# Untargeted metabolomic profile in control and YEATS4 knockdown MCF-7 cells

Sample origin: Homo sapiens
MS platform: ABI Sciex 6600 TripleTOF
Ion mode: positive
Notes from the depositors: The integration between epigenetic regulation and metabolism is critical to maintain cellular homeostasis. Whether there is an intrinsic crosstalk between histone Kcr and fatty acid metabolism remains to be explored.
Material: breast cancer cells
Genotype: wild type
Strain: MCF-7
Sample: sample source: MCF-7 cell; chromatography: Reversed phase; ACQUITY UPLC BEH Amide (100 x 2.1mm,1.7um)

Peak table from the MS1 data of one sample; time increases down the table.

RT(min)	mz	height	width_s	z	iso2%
5.60	602.948	1.3e4	7	-	-
5.60	728.948	1.3e4	6	1	-
5.60	646.941	1.1e4	7	-	-
5.60	627.919	9.3e3	5	1	-
5.60	545.912	8.0e3	5	-	-
5.60	564.933	7.4e3	7	-	-
5.60	62.983	6.9e3	8	-	-
5.60	856.903	5.8e3	6	-	-
5.60	219.080	5.7e3	4	-	-
5.60	774.894	5.6e3	7	-	-
5.60	624.955	5.3e3	7	-	-
5.60	639.901	5.3e3	4	-	-
5.60	439.944	5.2e3	5	-	-
5.60	812.937	4.9e3	7	-	-
5.60	680.904	4.7e3	5	-	-
5.60	834.917	4.7e3	6	-	-
5.60	803.917	4.6e3	5	-	-
5.60	894.942	4.6e3	6	-	-
5.60	976.949	4.6e3	5	-	-
5.60	792.925	4.5e3	3	-	-
5.60	788.975	4.3e3	6	-	-
5.60	451.926	4.3e3	6	-	-
5.60	721.910	4.3e3	5	-	-
5.60	575.434	4.1e3	5	-	-
5.60	427.966	3.8e3	7	-	-
5.60	651.885	3.7e3	5	-	-
5.60	733.888	3.6e3	5	-	-
5.60	790.925	3.5e3	6	-	-
5.60	916.924	3.5e3	7	-	-
5.60	792.434	3.4e3	4	-	-
5.60	557.896	3.3e3	5	-	-
5.60	534.925	3.3e3	6	-	-
5.60	870.982	3.2e3	5	-	-
5.60	1062.915	3.2e3	5	-	-
5.60	815.900	3.0e3	5	-	-
5.60	869.997	2.9e3	6	-	-
5.60	669.425	2.9e3	5	2	-
5.60	546.909	2.8e3	7	-	-
5.60	608.014	2.4e3	5	-	-
5.60	886.425	2.2e3	4	-	-
5.60	614.981	2.1e3	6	-	-
5.60	872.952	2.0e3	3	-	-
5.60	546.414	2.0e3	5	-	-
5.61	438.935	1.4e4	7	-	-
5.61	504.909	1.3e4	7	-	-
5.61	520.942	1.3e4	7	-	-
5.61	210.964	1.1e4	7	-	-
5.61	344.999	7.7e3	7	-	-
5.61	692.888	6.5e3	4	-	-
5.61	460.943	6.5e3	7	-	-
5.61	482.926	6.0e3	7	-	-
5.61	730.928	5.9e3	7	-	-
5.61	542.950	5.7e3	7	-	-
5.61	610.879	5.4e3	4	-	-
5.61	516.890	4.6e3	3	-	-
5.61	626.911	4.5e3	4	-	-
5.61	463.906	4.4e3	5	-	-
5.61	84.966	4.2e3	9	-	-
5.61	475.887	4.1e3	5	-	-
5.61	752.912	4.1e3	6	-	-
5.61	648.919	4.0e3	7	-	-
5.61	670.905	3.2e3	7	-	-
5.61	427.005	2.9e3	7	-	-
5.61	566.910	2.8e3	3	-	-
5.61	978.930	2.6e3	6	-	-
5.61	588.899	2.5e3	3	-	-
5.62	173.036	1.3e4	3	-	-
5.62	422.904	1.1e4	4	-	-
5.62	356.927	1.1e4	4	-	-
5.62	318.913	9.7e3	4	-	-
5.62	446.864	9.2e3	4	-	-
5.62	340.896	9.0e3	4	-	-
5.62	400.919	7.7e3	5	-	-
5.62	262.992	6.6e3	9	-	-
5.62	528.872	4.6e3	3	-	-
5.62	954.729	4.1e3	2	-	-
5.62	486.886	3.5e3	3	-	-
5.62	484.906	3.3e3	3	-	-
5.62	464.902	2.9e3	4	-	-
5.62	302.986	2.1e3	4	-	-
5.63	168.952	1.1e4	4	-	-
5.63	402.899	6.8e3	4	-	-
5.63	380.890	4.4e3	3	-	-
5.63	424.882	4.1e3	3	-	-
5.63	291.987	3.8e3	5	-	-
5.63	296.930	3.4e3	4	-	-
5.63	252.938	2.9e3	4	-	-
5.63	554.003	2.4e3	3	-	-
5.63	212.944	2.1e3	3	-	-
5.63	345.964	2.0e3	3	-	-
5.63	353.991	2.0e3	4	-	-
5.63	309.998	1.6e3	4	-	-
5.64	242.008	1.3e4	4	-	-
5.64	284.020	1.1e4	3	-	-
5.64	347.978	9.8e3	4	-	-
5.64	389.989	7.2e3	3	-	-
5.64	413.952	6.4e3	3	-	-
5.64	471.997	4.5e3	3	-	-
5.64	371.940	4.1e3	4	-	-
5.64	141.989	4.0e3	6	-	-
5.64	560.261	3.2e3	3	2	-
5.64	139.102	3.1e3	5	-	-
5.64	453.945	3.1e3	3	-	-
5.64	571.253	2.7e3	2	-	-
5.64	549.267	2.5e3	4	2	-
5.64	473.977	2.2e3	3	-	-
5.64	391.968	2.0e3	3	-	-
5.64	499.917	2.0e3	3	-	-
5.64	180.984	1.8e3	11	-	-
5.64	334.123	1.6e3	3	-	-
5.64	475.955	1.5e3	3	-	-
5.64	543.885	1.3e3	3	-	-
5.66	265.970	1.4e4	3	-	-
5.66	331.945	1.1e4	3	-	-
5.66	225.976	5.0e3	4	-	-
5.66	322.994	4.9e3	3	-	-
5.66	257.019	4.7e3	3	-	-
5.66	81.047	4.2e3	11	-	-
5.66	362.989	3.7e3	3	-	-
5.66	428.962	3.6e3	2	-	-
5.66	415.931	3.5e3	3	-	-
5.66	103.042	2.7e3	7	-	-
5.66	367.022	2.7e3	4	-	-
5.66	261.054	2.5e3	5	-	-
5.66	160.000	2.5e3	5	-	-
5.66	437.912	2.4e3	4	-	-
5.66	283.036	2.4e3	5	-	-
5.66	449.029	2.0e3	5	-	-
5.66	650.761	1.8e3	3	-	-
5.66	1075.556	1.8e3	3	-	-
5.66	472.992	1.6e3	3	-	-
5.66	274.198	1.5e3	5	-	-
5.66	476.247	1.5e3	3	-	-
5.66	360.009	1.4e3	4	-	-
5.67	76.042	6.6e3	4	-	-
5.67	639.769	6.3e3	4	2	-
5.67	628.777	6.0e3	3	2	-
5.67	197.097	5.3e3	5	1	-
5.67	117.069	4.7e3	5	-	-
5.67	406.148	3.7e3	3	-	-
5.67	656.342	3.4e3	5	1	-
5.67	678.322	2.9e3	4	1	-
5.67	182.099	1.8e3	5	-	-
5.67	294.963	1.8e3	4	-	-
5.68	175.125	1.2e4	10	1	-
5.68	339.140	2.0e3	4	-	-
5.68	436.249	1.7e3	6	-	-
5.68	332.206	1.4e3	3	-	-
5.69	244.104	1.0e4	3	-	-
5.69	305.081	3.1e3	8	-	-
5.69	931.426	1.4e3	3	-	-
5.69	387.088	1.4e3	7	-	-
5.69	306.170	1.4e3	4	-	-
5.71	138.070	5.9e3	4	-	-
5.71	104.110	5.5e3	12	1	-
5.71	367.157	4.2e3	5	-	-
5.71	96.058	1.8e3	4	-	-
5.71	160.102	1.7e3	4	-	-
5.71	348.084	1.4e3	4	-	-
5.72	90.057	8.3e3	5	-	-
5.73	188.042	1.2e4	5	-	-
5.73	166.058	9.6e3	5	-	-
5.73	197.110	8.7e3	3	-	-
5.73	149.028	7.0e3	8	-	-
5.73	180.082	3.7e3	5	-	-
5.73	246.117	2.4e3	5	-	-
5.73	210.025	1.9e3	5	-	-
5.73	95.063	1.6e3	7	-	-
5.73	179.099	1.6e3	5	-	-
5.73	204.130	1.5e3	10	-	-
5.73	886.429	1.4e3	4	-	-
5.74	371.207	6.9e3	4	1	-
5.74	288.178	4.1e3	4	-	-
5.74	299.129	3.1e3	7	1	-
5.74	601.359	2.2e3	8	1	-
5.74	385.271	2.0e3	9	1	-
5.74	375.249	1.6e3	5	-	-
5.74	735.407	1.5e3	4	1	-
5.74	213.106	1.5e3	7	-	-
5.74	261.165	1.5e3	3	-	-
5.76	136.066	7.4e3	7	1	-
5.76	256.104	4.3e3	7	-	-
5.76	279.169	2.5e3	12	-	-
5.76	250.997	2.5e3	5	-	-
5.76	178.065	2.1e3	9	-	-
5.76	402.111	1.9e3	4	-	-
5.76	247.138	1.7e3	3	-	-
5.76	380.128	1.6e3	3	-	-
5.77	263.086	1.2e4	4	-	-
5.77	98.978	9.4e3	25	-	-
5.77	344.104	8.5e3	3	-	-
5.77	297.128	5.9e3	3	-	-
5.77	275.146	5.0e3	3	-	-
5.77	116.074	5.0e3	6	-	-
5.77	949.387	4.6e3	3	1	-
5.77	733.326	4.0e3	3	2	-
5.77	289.060	3.9e3	7	1	-
5.77	70.067	3.7e3	7	-	-
5.77	174.092	3.6e3	6	-	-
5.77	630.385	3.5e3	3	2	-
